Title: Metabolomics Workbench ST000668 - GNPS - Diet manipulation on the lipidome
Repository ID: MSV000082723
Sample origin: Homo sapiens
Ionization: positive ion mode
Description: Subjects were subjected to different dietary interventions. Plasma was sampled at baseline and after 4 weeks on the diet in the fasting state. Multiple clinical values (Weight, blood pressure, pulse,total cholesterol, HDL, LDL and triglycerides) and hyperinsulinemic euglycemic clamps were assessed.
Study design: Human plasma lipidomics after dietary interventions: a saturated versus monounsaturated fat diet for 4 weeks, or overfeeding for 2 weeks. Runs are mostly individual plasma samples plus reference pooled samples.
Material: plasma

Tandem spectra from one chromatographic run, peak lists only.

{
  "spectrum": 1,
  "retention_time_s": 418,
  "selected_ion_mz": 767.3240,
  "mz_array": [184.0721, 185.0757, 577.5162, 718.5415],
  "intensity_array": [34, 4, 100, 78]
}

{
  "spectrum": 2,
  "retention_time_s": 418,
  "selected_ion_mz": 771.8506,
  "mz_array": [184.0729, 185.0756, 186.0768, 577.5170, 599.4981, 630.5432, 718.5378, 723.4907, 760.5816, 761.5842, 766.5768, 767.5752, 769.1345],
  "intensity_array": [100, 12, 2, 16, 4, 2, 16, 5, 42, 13, 2, 53, 3]
}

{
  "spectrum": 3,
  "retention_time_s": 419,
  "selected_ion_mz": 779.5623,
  "mz_array": [184.0724, 185.0761, 638.5527, 723.4872, 760.5822, 761.5844, 771.6041, 772.5832],
  "intensity_array": [17, 2, 5, 2, 12, 4, 100, 15]
}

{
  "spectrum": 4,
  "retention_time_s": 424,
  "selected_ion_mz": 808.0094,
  "mz_array": [184.0725, 185.0750, 186.0775, 625.5130, 749.5062, 786.5950, 787.6005, 788.6040, 789.6074],
  "intensity_array": [25, 4, 3, 7, 9, 10, 12, 6, 100]
}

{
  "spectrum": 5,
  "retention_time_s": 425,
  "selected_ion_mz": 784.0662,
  "mz_array": [184.0727, 341.3034, 627.5314, 760.5801, 768.5797, 782.5624],
  "intensity_array": [85, 5, 57, 3, 100, 3]
}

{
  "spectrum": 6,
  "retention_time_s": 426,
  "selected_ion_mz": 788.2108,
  "mz_array": [124.9994, 184.0726, 185.0755, 186.0771, 784.5800, 786.0772],
  "intensity_array": [3, 100, 27, 6, 6, 4]
}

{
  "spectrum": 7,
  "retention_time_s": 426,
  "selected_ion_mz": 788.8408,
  "mz_array": [124.9990, 184.0725, 185.0754, 186.0770, 786.0754],
  "intensity_array": [2, 100, 36, 15, 8]
}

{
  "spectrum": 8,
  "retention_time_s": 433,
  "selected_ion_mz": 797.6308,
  "mz_array": [184.0725, 185.0750, 625.5128, 749.5035, 786.5958, 787.6016, 795.0762, 797.6295],
  "intensity_array": [22, 1, 1, 1, 9, 2, 1, 100]
}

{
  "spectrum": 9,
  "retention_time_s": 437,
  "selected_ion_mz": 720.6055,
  "mz_array": [184.0733, 579.5332, 718.2809],
  "intensity_array": [100, 89, 3]
}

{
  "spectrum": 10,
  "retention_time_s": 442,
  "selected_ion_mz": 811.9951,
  "mz_array": [124.9992, 184.0729, 185.0751, 762.5946, 790.6084, 800.6132, 810.0103],
  "intensity_array": [2, 100, 3, 4, 3, 18, 9]
}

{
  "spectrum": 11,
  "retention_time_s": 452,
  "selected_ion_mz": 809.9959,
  "mz_array": [184.0728, 185.0760, 627.5305, 629.6041, 751.5218, 762.5967, 764.6039, 765.6090, 791.6580],
  "intensity_array": [25, 3, 4, 3, 5, 30, 2, 100, 6]
}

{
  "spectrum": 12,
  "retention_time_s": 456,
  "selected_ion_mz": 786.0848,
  "mz_array": [184.0732, 185.0758],
  "intensity_array": [100, 3]
}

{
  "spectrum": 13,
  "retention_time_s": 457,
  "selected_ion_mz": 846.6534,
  "mz_array": [184.0728, 788.6144, 822.6350, 846.6574],
  "intensity_array": [15, 100, 29, 30]
}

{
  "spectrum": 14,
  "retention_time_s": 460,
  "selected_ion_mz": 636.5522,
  "mz_array": [55.0554, 97.1016, 123.1172, 137.1309, 163.1261, 263.2421, 337.2734, 339.2907, 365.2984, 601.5125, 619.5013, 636.5541],
  "intensity_array": [3, 4, 12, 3, 4, 14, 86, 70, 6, 100, 8, 54]
}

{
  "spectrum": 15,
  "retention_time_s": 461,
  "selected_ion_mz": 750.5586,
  "mz_array": [88.1128, 439.2016, 495.2641, 551.3250, 607.3886, 663.4511, 680.4762, 750.5540],
  "intensity_array": [3, 7, 33, 33, 38, 100, 7, 21]
}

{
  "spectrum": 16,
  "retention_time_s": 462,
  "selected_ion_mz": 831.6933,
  "mz_array": [184.0727, 773.6452, 788.6106, 799.6637, 810.5961, 831.6915],
  "intensity_array": [30, 9, 3, 100, 3, 21]
}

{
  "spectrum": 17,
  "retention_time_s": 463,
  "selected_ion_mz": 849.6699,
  "mz_array": [184.0724, 185.0757, 762.5991, 773.6400, 789.6157, 790.6202, 791.6190, 799.6614, 810.6014, 831.6938, 845.9327],
  "intensity_array": [100, 6, 17, 11, 7, 59, 12, 74, 4, 41, 2]
}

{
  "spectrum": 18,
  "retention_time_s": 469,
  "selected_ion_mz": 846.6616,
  "mz_array": [184.0727, 638.5832, 736.5573, 762.5723, 763.5999, 788.6143, 795.6284, 821.6465, 846.6583],
  "intensity_array": [16, 12, 3, 21, 4, 100, 17, 80, 35]
}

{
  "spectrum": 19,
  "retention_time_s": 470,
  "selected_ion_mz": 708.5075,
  "mz_array": [143.0159, 145.1061, 151.0950, 157.1011, 161.0284, 230.1671, 329.2166, 347.3077, 383.3286, 495.2708, 515.3948, 515.4173, 532.4406, 532.5262, 641.5073, 663.4302, 663.4544, 708.5107],
  "intensity_array": [9, 3, 22, 3, 6, 5, 27, 6, 33, 7, 11, 26, 7, 28, 100, 8, 20, 14]
}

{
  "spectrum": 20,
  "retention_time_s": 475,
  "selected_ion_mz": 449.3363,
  "mz_array": [59.0622, 149.0223, 167.0331, 191.0698, 209.0817, 279.1618, 391.2771, 391.2924, 413.2631],
  "intensity_array": [24, 100, 14, 10, 9, 6, 10, 7, 16]
}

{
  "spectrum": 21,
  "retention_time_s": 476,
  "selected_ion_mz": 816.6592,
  "mz_array": [184.0725, 185.0753, 186.0767, 264.2681, 613.6052, 628.5884, 631.6213, 636.6249, 654.6346, 752.5243, 752.5759, 758.5623, 784.5804, 786.5955, 787.6647, 793.6682, 809.6453, 810.6429, 811.5768, 811.6582, 813.6816],
  "intensity_array": [54, 13, 8, 2, 2, 3, 8, 3, 8, 3, 6, 12, 2, 20, 4, 20, 6, 2, 5, 100, 5]
}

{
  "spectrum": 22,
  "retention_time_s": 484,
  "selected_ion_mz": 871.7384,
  "mz_array": [184.0725, 811.6536, 812.5613, 813.6108, 813.6801, 871.7318],
  "intensity_array": [16, 3, 2, 4, 100, 14]
}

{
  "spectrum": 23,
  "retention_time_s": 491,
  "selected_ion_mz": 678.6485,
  "mz_array": [59.0629, 250.2502, 262.2525, 264.2677, 280.2618, 282.2802, 381.2977, 407.3152, 419.3499, 475.4116, 531.4720, 548.5003, 573.4871, 598.5844, 610.5875, 628.5981, 646.4842, 646.5410, 646.6097, 646.6588, 661.5309, 678.6461],
  "intensity_array": [3, 3, 34, 16, 6, 2, 4, 5, 30, 41, 3, 29, 4, 2, 10, 100, 3, 6, 23, 3, 2, 11]
}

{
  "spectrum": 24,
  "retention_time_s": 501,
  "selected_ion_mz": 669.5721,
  "mz_array": [59.0628, 236.2350, 250.2525, 262.2520, 280.2610, 300.2909, 337.2665, 369.3376, 419.3486, 475.4102, 531.4777, 548.5018, 586.5770, 590.5796, 598.5945, 616.5986, 634.5088, 634.6077, 648.6260, 666.6346, 666.6725, 669.5659],
  "intensity_array": [33, 8, 20, 52, 14, 6, 7, 6, 67, 100, 8, 77, 6, 33, 11, 100, 33, 27, 13, 45, 8, 22]
}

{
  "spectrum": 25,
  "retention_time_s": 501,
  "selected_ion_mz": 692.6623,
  "mz_array": [59.0627, 236.2381, 250.2549, 262.2513, 337.2722, 391.2808, 419.3470, 475.4138, 548.4991, 590.5801, 598.5853, 616.5952, 631.5580, 634.5059, 634.5334, 634.6185, 648.6282, 666.5695, 666.6362, 669.5422, 669.5782, 692.6566],
  "intensity_array": [34, 12, 12, 51, 7, 9, 75, 90, 66, 36, 24, 100, 24, 30, 10, 17, 20, 18, 43, 14, 47, 53]
}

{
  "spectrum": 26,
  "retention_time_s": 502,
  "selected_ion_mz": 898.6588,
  "mz_array": [184.0722, 758.5640, 839.5897, 876.6788, 898.6613],
  "intensity_array": [10, 9, 3, 100, 22]
}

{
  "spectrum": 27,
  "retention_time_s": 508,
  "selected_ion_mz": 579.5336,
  "mz_array": [57.0721, 123.1199, 149.0226, 151.9225, 167.0281, 177.0094, 177.0430, 195.0161, 195.0555, 209.0761, 219.0569, 219.0871, 237.0653, 237.0996, 279.0915, 279.1216, 279.1605, 391.2820, 436.3385, 579.5254],
  "intensity_array": [6, 2, 100, 3, 7, 5, 15, 23, 17, 5, 24, 5, 14, 6, 30, 5, 31, 69, 31, 62]
}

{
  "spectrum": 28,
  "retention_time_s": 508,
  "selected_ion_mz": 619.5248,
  "mz_array": [149.0229, 167.0357, 177.0141, 177.0413, 191.0683, 195.0156, 195.0536, 205.0882, 209.0791, 219.0556, 219.0912, 237.0633, 237.0961, 279.0896, 279.1005, 279.1534, 391.2840, 436.3438, 577.6965, 579.5260, 619.5209],
  "intensity_array": [29, 2, 1, 7, 3, 5, 5, 3, 3, 8, 6, 3, 3, 6, 7, 3, 16, 18, 3, 55, 100]
}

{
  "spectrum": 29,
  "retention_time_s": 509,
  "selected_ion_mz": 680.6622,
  "mz_array": [59.0631, 264.2679, 282.2785, 381.2975, 382.3022, 383.3137, 407.3131, 409.3267, 547.4703, 550.4849, 574.5832, 575.5034, 586.5884, 604.5988, 619.5262, 622.6100, 637.6195, 655.5666, 655.6401, 659.5203, 663.4479, 680.6617],
  "intensity_array": [36, 24, 4, 9, 6, 11, 9, 8, 4, 8, 4, 10, 8, 100, 9, 17, 4, 18, 9, 37, 9, 99]
}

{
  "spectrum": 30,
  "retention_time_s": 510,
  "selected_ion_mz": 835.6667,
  "mz_array": [184.0733, 580.5329, 604.5987, 652.5974, 659.5187, 680.5746, 680.6626, 682.5985, 695.5797, 776.5841, 788.6131, 788.6640, 835.6671],
  "intensity_array": [17, 2, 5, 6, 2, 3, 8, 3, 2, 12, 66, 33, 100]
}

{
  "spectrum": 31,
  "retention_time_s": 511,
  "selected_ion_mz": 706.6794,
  "mz_array": [59.0624, 184.0704, 264.2683, 282.2763, 311.2941, 339.2919, 367.3192, 600.6018, 605.5500, 612.6046, 630.6147, 631.5613, 648.6262, 666.6357, 706.6791],
  "intensity_array": [25, 2, 19, 3, 11, 4, 4, 3, 5, 11, 100, 8, 25, 45, 88]
}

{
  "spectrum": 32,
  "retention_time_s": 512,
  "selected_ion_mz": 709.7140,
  "mz_array": [88.1128, 264.2693, 311.2948, 339.2881, 600.5974, 604.6060, 605.5530, 612.6063, 630.6147, 631.5622, 648.6207, 666.6369, 706.5143, 706.5612, 706.5936, 706.6784, 709.7133],
  "intensity_array": [4, 10, 5, 2, 2, 3, 3, 5, 66, 5, 16, 26, 3, 6, 7, 100, 12]
}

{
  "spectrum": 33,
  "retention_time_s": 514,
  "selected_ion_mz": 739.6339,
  "mz_array": [59.0624, 262.2523, 264.2693, 282.2754, 369.3503, 370.3498, 604.6001, 612.5973, 630.6111, 644.5916, 648.6282, 670.6076, 726.5465, 726.6349, 739.6293],
  "intensity_array": [24, 1, 2, 2, 8, 1, 4, 2, 9, 34, 6, 30, 5, 50, 100]
}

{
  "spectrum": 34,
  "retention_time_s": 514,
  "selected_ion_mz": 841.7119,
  "mz_array": [184.0721, 369.3467, 604.5989, 630.6143, 644.5889, 648.6265, 670.6074, 726.5435, 726.6339, 739.6286, 841.7069],
  "intensity_array": [22, 3, 3, 7, 19, 4, 16, 3, 33, 100, 70]
}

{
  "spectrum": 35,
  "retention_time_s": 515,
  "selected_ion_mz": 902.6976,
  "mz_array": [184.0718, 369.3492, 630.6110, 644.5879, 670.6087, 726.6317, 739.6296, 815.6923, 841.7048, 867.6933, 902.6934],
  "intensity_array": [30, 2, 4, 10, 11, 19, 54, 11, 79, 2, 100]
}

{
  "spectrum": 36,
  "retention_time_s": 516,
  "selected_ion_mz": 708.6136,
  "mz_array": [59.0632, 161.1317, 243.2116, 277.2159, 295.2277, 369.3506, 663.5671, 685.5365, 698.6078, 708.6111],
  "intensity_array": [3, 3, 2, 2, 6, 100, 8, 46, 51, 23]
}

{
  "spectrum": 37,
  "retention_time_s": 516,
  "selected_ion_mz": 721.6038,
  "mz_array": [59.0620, 184.0744, 287.2744, 295.2259, 369.3508, 495.2595, 551.3277, 575.4910, 580.5358, 603.5273, 607.3860, 663.4498, 663.5729, 673.5492, 685.4478, 685.5364, 685.6271, 698.6052, 708.5029, 708.6122, 708.6898, 721.6051],
  "intensity_array": [36, 3, 2, 10, 100, 3, 3, 2, 6, 3, 2, 7, 16, 3, 3, 66, 3, 78, 7, 79, 38, 57]
}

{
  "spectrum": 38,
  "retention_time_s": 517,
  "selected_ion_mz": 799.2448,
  "mz_array": [184.0726, 299.0618, 355.0686, 359.0280, 369.3525, 415.0365, 429.0869, 503.1091, 685.5347, 698.6031, 708.6088, 708.6857, 721.5090, 721.6064, 758.2190, 758.5661, 799.2460],
  "intensity_array": [28, 7, 2, 4, 4, 2, 4, 5, 5, 4, 5, 3, 3, 8, 49, 100, 3]
}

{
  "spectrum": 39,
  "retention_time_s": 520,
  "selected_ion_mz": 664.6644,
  "mz_array": [59.0628, 264.2700, 278.2847, 279.2864, 280.2899, 295.2253, 339.2825, 369.3497, 370.3531, 439.2051, 495.2675, 496.2659, 551.3270, 552.3286, 608.3907, 628.6356, 629.5473, 646.5602, 646.6376, 647.5424, 647.6664, 664.6672],
  "intensity_array": [11, 1, 5, 7, 3, 2, 1, 6, 9, 1, 2, 4, 1, 4, 5, 3, 5, 2, 36, 10, 5, 100]
}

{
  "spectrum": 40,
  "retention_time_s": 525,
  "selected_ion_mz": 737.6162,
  "mz_array": [59.0627, 264.2686, 282.2784, 369.3460, 383.3167, 397.3299, 411.3434, 439.3731, 523.4712, 579.5328, 600.6029, 618.6147, 633.5914, 636.6281, 650.6396, 656.5837, 668.5930, 668.6469, 694.5376, 694.5964, 694.6761, 737.6151],
  "intensity_array": [10, 13, 3, 3, 6, 3, 3, 5, 3, 22, 8, 64, 2, 11, 7, 9, 4, 21, 6, 5, 100, 33]
}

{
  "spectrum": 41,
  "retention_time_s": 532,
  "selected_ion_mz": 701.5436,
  "mz_array": [247.2434, 293.2090, 294.2126, 311.2231, 333.2033, 369.3512, 370.3549, 383.3136, 409.3297, 411.3452, 437.3619, 521.4591, 549.4852, 577.5162, 632.6320, 650.6429, 661.5396, 680.5649, 682.5952, 697.6019, 697.7014, 701.5459],
  "intensity_array": [3, 4, 3, 4, 6, 22, 31, 26, 62, 12, 3, 2, 27, 48, 6, 4, 13, 4, 100, 24, 6, 66]
}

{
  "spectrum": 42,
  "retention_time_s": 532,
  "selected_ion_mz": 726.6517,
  "mz_array": [88.1130, 369.3505, 370.3523, 409.3312, 549.4869, 577.5205, 682.5944, 697.6003, 701.5470, 710.5518, 710.6273, 710.6998],
  "intensity_array": [4, 3, 4, 5, 4, 8, 15, 3, 16, 3, 100, 5]
}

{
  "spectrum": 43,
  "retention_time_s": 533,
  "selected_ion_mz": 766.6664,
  "mz_array": [88.1129, 102.1285, 369.3490, 370.3570, 383.3116, 409.3263, 549.4826, 577.5205, 682.5935, 697.6083, 701.5424, 710.5483, 710.6255, 726.5367, 726.5632, 726.6399, 766.6685],
  "intensity_array": [4, 5, 4, 2, 2, 4, 3, 9, 16, 4, 14, 4, 100, 4, 7, 45, 28]
}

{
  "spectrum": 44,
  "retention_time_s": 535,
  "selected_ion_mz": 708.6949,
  "mz_array": [59.0628, 383.3134, 409.3260, 411.3432, 435.3434, 437.3592, 463.3757, 521.4515, 547.4681, 575.4995, 603.5300, 607.5594, 647.5538, 656.5728, 656.6479, 672.6215, 687.5483, 708.6896],
  "intensity_array": [16, 2, 9, 15, 18, 6, 3, 2, 3, 21, 2, 5, 5, 4, 3, 95, 100, 87]
}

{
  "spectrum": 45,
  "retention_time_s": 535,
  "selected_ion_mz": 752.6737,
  "mz_array": [88.1124, 102.1275, 409.3295, 411.3438, 435.3445, 437.3609, 463.3771, 521.4549, 547.4688, 549.4808, 575.4995, 599.4961, 603.5311, 607.5579, 632.6378, 647.5427, 656.5818, 672.6191, 687.5471, 708.6118, 708.6931, 752.6702],
  "intensity_array": [15, 4, 14, 24, 29, 9, 4, 4, 5, 5, 42, 2, 5, 2, 5, 5, 4, 67, 69, 100, 75, 25]
}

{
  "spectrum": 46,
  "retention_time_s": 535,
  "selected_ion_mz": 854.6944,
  "mz_array": [184.0719, 435.3446, 575.4992, 672.6210, 687.5469, 708.6077, 708.6935, 752.6641, 760.5790, 854.6901],
  "intensity_array": [35, 4, 6, 13, 14, 14, 17, 7, 100, 60]
}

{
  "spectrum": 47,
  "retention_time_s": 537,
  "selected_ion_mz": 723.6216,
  "mz_array": [59.0623, 252.2675, 264.2675, 266.2836, 282.2796, 284.2938, 354.3786, 368.3861, 478.3907, 602.6110, 614.6230, 620.6309, 632.6305, 638.6385, 723.6223],
  "intensity_array": [15, 4, 30, 2, 5, 2, 2, 2, 3, 4, 10, 16, 100, 23, 23]
}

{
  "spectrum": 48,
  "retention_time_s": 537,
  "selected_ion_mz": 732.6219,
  "mz_array": [184.0727, 252.2681, 264.2672, 282.2778, 369.3496, 411.3446, 459.3433, 549.4851, 602.6201, 614.6209, 620.6282, 632.6287, 638.6405, 650.6292, 669.5496, 706.4918, 714.6137, 715.5912, 723.5482, 723.6235, 723.7339, 732.6179],
  "intensity_array": [12, 2, 19, 3, 22, 5, 2, 7, 2, 10, 10, 100, 20, 2, 2, 3, 4, 2, 2, 33, 11, 84]
}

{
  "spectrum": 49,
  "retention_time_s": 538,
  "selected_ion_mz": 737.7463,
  "mz_array": [59.0629, 88.1134, 184.0719, 264.2674, 282.2778, 369.3506, 411.3467, 459.3425, 549.4866, 602.6174, 614.6182, 620.6290, 632.6301, 638.6378, 650.6415, 706.4985, 714.6059, 723.6176, 723.7331, 732.5492, 732.6168, 737.7464],
  "intensity_array": [1, 33, 2, 5, 1, 6, 2, 1, 3, 1, 2, 3, 31, 4, 7, 1, 1, 7, 2, 8, 29, 100]
}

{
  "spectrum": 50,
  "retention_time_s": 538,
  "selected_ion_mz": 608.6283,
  "mz_array": [268.2989, 286.3098, 340.3589, 590.6142, 608.6262],
  "intensity_array": [27, 15, 6, 30, 100]
}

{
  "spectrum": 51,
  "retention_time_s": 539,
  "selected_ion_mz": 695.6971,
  "mz_array": [135.1181, 147.1182, 161.1322, 175.1463, 233.2262, 264.2684, 268.2989, 282.2790, 301.2149, 340.3572, 369.3505, 580.5327, 580.5495, 590.6190, 602.6298, 608.5731, 608.6319, 614.6207, 632.6332, 634.5876, 650.6432, 669.5599],
  "intensity_array": [3, 4, 4, 3, 3, 30, 22, 5, 6, 7, 71, 7, 4, 17, 5, 6, 51, 10, 100, 3, 41, 52]
}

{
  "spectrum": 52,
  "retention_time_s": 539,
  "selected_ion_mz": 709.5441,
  "mz_array": [59.0630, 264.2681, 301.2155, 341.2090, 369.3523, 410.3329, 411.3473, 412.3505, 435.3454, 436.3486, 575.5066, 576.5046, 580.5356, 590.6212, 604.5377, 608.6337, 632.6338, 650.6440, 669.5576, 695.7306, 704.5882, 709.5535],
  "intensity_array": [7, 4, 3, 5, 58, 2, 3, 5, 5, 7, 2, 10, 2, 3, 2, 8, 23, 10, 16, 2, 12, 100]
}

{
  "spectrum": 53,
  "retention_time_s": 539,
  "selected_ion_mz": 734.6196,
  "mz_array": [341.2088, 369.3521, 411.3486, 412.3488, 435.3462, 436.3510, 437.3619, 463.3790, 547.4741, 573.4896, 575.4998, 576.5076, 601.5154, 608.6320, 632.6354, 650.6430, 669.5604, 704.5757, 709.5542, 709.6132, 709.7000, 734.6289],
  "intensity_array": [8, 20, 3, 4, 6, 7, 6, 3, 2, 2, 3, 9, 3, 3, 12, 5, 7, 6, 100, 27, 21, 37]
}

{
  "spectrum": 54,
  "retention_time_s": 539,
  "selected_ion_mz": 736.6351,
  "mz_array": [184.0722, 341.2082, 369.3520, 435.3450, 436.3504, 437.3602, 461.3580, 463.3771, 489.3899, 547.4642, 573.4891, 576.5054, 601.5153, 632.6358, 650.6473, 669.5551, 709.5495, 709.6147, 709.6976, 734.5689, 734.6306, 736.6407],
  "intensity_array": [4, 4, 14, 10, 4, 13, 3, 6, 6, 4, 4, 7, 7, 10, 4, 5, 100, 22, 14, 7, 35, 27]
}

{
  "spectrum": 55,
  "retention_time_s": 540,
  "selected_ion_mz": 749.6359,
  "mz_array": [59.0620, 369.3504, 412.3453, 435.3428, 437.3655, 547.4686, 573.4971, 576.5015, 601.5189, 632.6379, 650.6398, 669.5546, 704.5952, 709.5494, 709.6104, 709.6949, 734.5610, 734.6279, 736.6407, 745.5460, 745.6190, 749.6356],
  "intensity_array": [17, 10, 4, 5, 4, 4, 4, 4, 6, 12, 6, 5, 7, 91, 22, 18, 7, 26, 32, 4, 100, 34]
}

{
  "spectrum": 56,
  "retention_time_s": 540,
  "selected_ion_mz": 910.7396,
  "mz_array": [184.0733, 549.4844, 573.4850, 575.5015, 577.5151, 615.4951, 619.4667, 709.5516, 734.6287, 736.6417, 743.6164, 745.6204, 749.6339, 751.5651, 751.7586, 778.6623, 792.6042, 871.7341, 875.7115, 893.7264, 906.7407, 910.7399],
  "intensity_array": [5, 14, 10, 34, 9, 5, 6, 15, 7, 7, 5, 20, 11, 5, 9, 22, 7, 5, 47, 5, 72, 100]
}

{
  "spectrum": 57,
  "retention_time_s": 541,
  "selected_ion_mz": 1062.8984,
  "mz_array": [549.4854, 573.4889, 575.4994, 577.5189, 613.4828, 619.4717, 633.4997, 672.6237, 709.5479, 734.6267, 736.6504, 745.6182, 749.6410, 751.7595, 778.6478, 778.6780, 875.7112, 893.7221, 906.7232, 906.7687, 910.7321, 1062.9025],
  "intensity_array": [15, 14, 31, 5, 4, 5, 4, 20, 8, 5, 4, 12, 5, 5, 5, 5, 49, 7, 27, 15, 100, 9]
}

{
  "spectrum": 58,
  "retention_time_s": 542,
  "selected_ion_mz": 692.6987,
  "mz_array": [59.0630, 264.2694, 266.2822, 278.2822, 282.2800, 296.2951, 367.3315, 367.3509, 368.3879, 369.3493, 370.3482, 382.3115, 616.6335, 628.6407, 634.6442, 644.6302, 645.5530, 646.6454, 662.5701, 664.5914, 664.6622, 692.7000],
  "intensity_array": [6, 21, 15, 56, 5, 9, 7, 2, 6, 36, 3, 4, 25, 10, 66, 4, 4, 100, 7, 3, 22, 14]
}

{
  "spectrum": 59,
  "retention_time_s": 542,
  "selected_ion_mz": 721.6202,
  "mz_array": [59.0623, 88.1118, 264.2666, 266.2835, 278.2829, 282.2741, 296.2907, 368.3880, 369.3485, 370.3546, 616.6326, 628.6349, 634.4526, 634.6456, 646.6450, 662.5873, 662.6363, 664.4529, 664.6541, 692.5896, 692.6964, 721.6208],
  "intensity_array": [33, 13, 15, 11, 36, 5, 7, 7, 28, 4, 29, 9, 5, 68, 100, 7, 6, 4, 26, 5, 16, 66]
}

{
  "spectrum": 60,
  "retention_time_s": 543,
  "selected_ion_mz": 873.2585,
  "mz_array": [184.0719, 278.2826, 369.3511, 616.6335, 634.6442, 646.6431, 664.6562, 692.6987, 721.6172, 721.7494, 786.5926, 829.7072, 873.2714],
  "intensity_array": [36, 3, 4, 4, 13, 15, 5, 2, 13, 4, 4, 100, 5]
}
